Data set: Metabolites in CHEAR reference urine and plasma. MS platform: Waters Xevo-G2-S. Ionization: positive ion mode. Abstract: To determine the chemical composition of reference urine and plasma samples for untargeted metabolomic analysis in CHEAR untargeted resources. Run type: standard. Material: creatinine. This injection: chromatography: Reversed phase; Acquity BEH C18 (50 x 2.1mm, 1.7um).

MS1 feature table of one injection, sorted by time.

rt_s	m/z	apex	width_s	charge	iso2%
59	103.952	9.0e1	8	-	-
59	112.022	6.0e1	16	-	-
59	131.527	5.4e1	7	-	-
59	565.569	5.4e1	9	-	-
59	868.623	3.6e1	8	-	-
60	810.080	1.2e2	5	-	-
60	720.218	4.2e1	8	-	-
60	662.175	4.2e1	8	-	-
61	103.961	1.3e2	7	-	-
61	105.954	1.1e2	7	-	-
61	693.493	8.1e1	11	-	-
61	665.491	6.1e1	11	-	-
62	693.473	6.0e1	10	-	-
62	556.414	4.0e1	9	-	-
63	751.575	7.5e1	5	-	-
63	382.247	6.1e1	6	-	-
63	554.427	4.4e1	14	-	-
64	635.447	5.5e1	5	-	-
64	777.901	4.0e1	8	-	-
64	672.420	3.6e1	9	-	-
65	739.872	3.6e1	7	-	-
66	955.657	3.4e1	11	-	-
67	664.437	5.1e1	10	-	-
67	752.013	3.8e1	8	-	-
67	868.162	2.2e1	9	-	-
68	141.984	1.2e2	8	-	-
68	184.980	1.2e2	22	-	-
68	577.402	4.2e1	13	-	-
69	751.525	8.4e1	5	-	-
69	139.976	2.3e1	8	-	-
71	780.550	8.2e1	9	-	-
71	664.994	2.3e1	5	-	-
72	279.080	1.1e2	18	-	-
72	1020.713	9.3e1	6	-	-
73	112.018	9.1e1	9	-	-
73	556.365	5.4e1	15	-	-
73	186.979	3.2e1	6	-	-
77	103.133	7.1e1	4	-	-
77	279.067	5.4e1	12	-	-
77	111.012	5.3e1	8	-	-
78	184.986	1.1e2	5	-	-
78	284.895	8.6e1	10	-	-
79	284.905	1.4e2	6	-	-
79	131.529	7.6e1	16	-	-
80	132.538	6.5e1	13	-	-
80	664.478	5.2e1	11	-	-
80	440.283	4.0e1	7	-	-
81	146.989	4.8e1	5	-	-
82	141.976	1.0e2	6	-	-
82	904.621	3.9e1	7	-	-
83	284.929	8.0e1	7	-	-
85	132.523	6.5e1	6	-	-
85	635.456	6.2e1	6	-	-
85	661.805	4.6e1	8	-	-
85	730.513	3.8e1	4	-	-
86	112.019	1.1e2	4	-	-
86	280.101	9.1e1	7	-	-
87	279.110	6.0e1	5	-	-
89	284.887	6.1e1	7	-	-
91	132.532	1.4e2	10	-	-
92	140.991	7.1e1	7	-	-
93	103.958	1.2e2	7	-	-
93	142.988	5.6e1	8	-	-
93	635.962	5.3e1	7	-	-
94	719.860	5.5e1	9	3	-
94	146.974	3.8e1	8	-	-
95	112.012	1.2e2	7	-	-
95	184.997	1.2e2	7	-	-
95	868.116	9.0e1	7	-	-
95	723.021	8.5e1	13	-	-
95	730.536	7.6e1	5	-	-
95	664.485	6.8e1	4	-	-
95	538.514	5.3e1	14	-	-
96	693.497	1.0e2	16	-	-
96	780.568	8.2e1	21	-	-
96	778.218	3.5e1	13	-	-
96	984.191	3.4e1	8	-	-
97	664.510	1.2e2	6	-	-
97	838.566	5.5e1	9	-	-
97	635.425	5.5e1	11	-	-
98	537.524	1.0e2	11	-	-
98	722.536	7.6e1	6	-	-
98	810.129	7.2e1	7	-	-
98	751.493	6.1e1	13	-	-
98	623.488	3.7e1	5	-	-
99	606.434	1.4e2	8	-	-
99	664.975	9.9e1	11	-	-
99	577.411	9.6e1	10	-	-
99	752.033	9.3e1	13	-	-
99	700.504	7.8e1	8	-	-
99	758.872	6.3e1	13	-	-
99	781.030	6.2e1	13	-	-
99	694.007	5.4e1	12	-	-
100	382.239	9.0e1	5	-	-
100	739.179	8.7e1	11	-	-
100	132.525	5.7e1	11	-	-
101	739.531	8.3e1	7	-	-
101	693.469	7.7e1	11	-	-
102	141.978	1.5e2	11	-	-
102	280.093	1.1e2	9	-	-
